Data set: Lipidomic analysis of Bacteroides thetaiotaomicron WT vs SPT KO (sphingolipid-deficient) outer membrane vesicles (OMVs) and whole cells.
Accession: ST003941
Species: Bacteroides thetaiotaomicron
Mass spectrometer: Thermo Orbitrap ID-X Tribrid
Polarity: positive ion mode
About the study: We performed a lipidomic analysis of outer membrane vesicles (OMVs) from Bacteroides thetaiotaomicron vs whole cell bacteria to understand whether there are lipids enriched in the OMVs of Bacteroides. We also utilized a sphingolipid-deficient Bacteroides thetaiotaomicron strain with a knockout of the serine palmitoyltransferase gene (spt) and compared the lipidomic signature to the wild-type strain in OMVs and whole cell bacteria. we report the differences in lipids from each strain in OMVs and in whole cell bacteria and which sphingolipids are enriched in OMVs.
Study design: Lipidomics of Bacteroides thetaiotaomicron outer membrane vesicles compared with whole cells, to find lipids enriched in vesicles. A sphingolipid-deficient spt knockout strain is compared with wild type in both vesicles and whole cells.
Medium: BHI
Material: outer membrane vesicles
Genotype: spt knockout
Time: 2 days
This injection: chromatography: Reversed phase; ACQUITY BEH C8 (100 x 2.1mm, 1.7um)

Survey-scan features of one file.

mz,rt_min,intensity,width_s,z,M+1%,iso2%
400.879,13.33,3.7e5,216,-,-,-
432.896,13.35,3.9e5,113,-,-,-
242.949,13.39,1.1e6,131,-,-,-
288.290,13.39,4.6e6,253,-,-,-
441.298,13.44,5.6e6,259,-,-,-
260.959,13.44,5.3e5,114,-,-,-
310.936,13.45,7.7e5,120,-,-,-
317.324,13.46,3.8e5,229,-,-,-
358.891,13.48,1.5e6,63,-,-,-
364.908,13.48,9.4e5,113,-,-,-
289.293,13.48,8.5e5,249,-,-,-
440.894,13.49,8.2e5,85,-,-,-
556.837,13.50,6.5e5,52,1,13,-
570.852,13.51,3.8e5,50,-,-,-
686.794,13.51,3.4e5,38,-,-,-
372.907,13.52,8.2e5,83,-,-,-
246.944,13.52,6.8e5,74,-,-,-
548.838,13.52,4.2e5,66,-,-,-
508.882,13.52,3.8e5,82,-,-,-
494.866,13.55,8.2e5,69,-,-,-
426.879,13.55,1.4e6,69,-,-,-
502.865,13.55,5.3e5,58,-,-,-
296.921,13.56,1.5e6,97,-,-,-
542.821,13.56,6.2e5,49,-,-,-
288.922,13.58,1.0e6,135,-,-,-
488.849,13.58,9.1e5,49,1,13,-
610.808,13.58,5.6e5,55,1,13,-
316.321,13.59,1.8e6,251,-,-,-
480.850,13.59,7.9e5,72,-,-,-
442.301,13.59,1.6e6,256,-,-,-
344.876,13.59,1.1e6,47,-,-,-
228.933,13.60,2.4e6,105,-,-,-
214.918,13.60,1.7e6,61,-,-,-
282.905,13.60,1.1e6,73,-,-,-
474.834,13.60,8.0e5,47,-,-,-
624.824,13.60,4.2e5,63,-,-,-
350.893,13.63,9.3e5,82,1,8,-
412.863,13.64,1.0e6,64,-,-,-
455.313,13.64,4.3e5,234,-,-,-
386.864,13.64,3.6e5,204,-,-,-
454.851,13.64,3.6e5,190,-,-,-
418.880,13.68,5.2e5,98,1,8,-
246.944,14.24,4.3e5,12,-,-,-
214.918,14.25,9.4e5,7,-,-,-
228.933,14.26,1.6e6,10,1,4,1
358.891,14.26,1.2e6,8,1,7,3
242.949,14.26,8.7e5,10,1,6,-
344.876,14.26,7.4e5,7,1,6,-
474.833,14.26,6.4e5,6,1,8,3
260.959,14.26,3.5e5,10,-,-,-
488.849,14.26,8.4e5,7,1,10,3
372.907,14.26,7.0e5,8,-,-,-
502.865,14.26,4.5e5,8,1,11,-
462.850,14.30,4.5e5,9,1,9,-
214.918,14.30,6.9e5,4,-,-,-
332.892,14.33,4.3e5,14,-,-,-
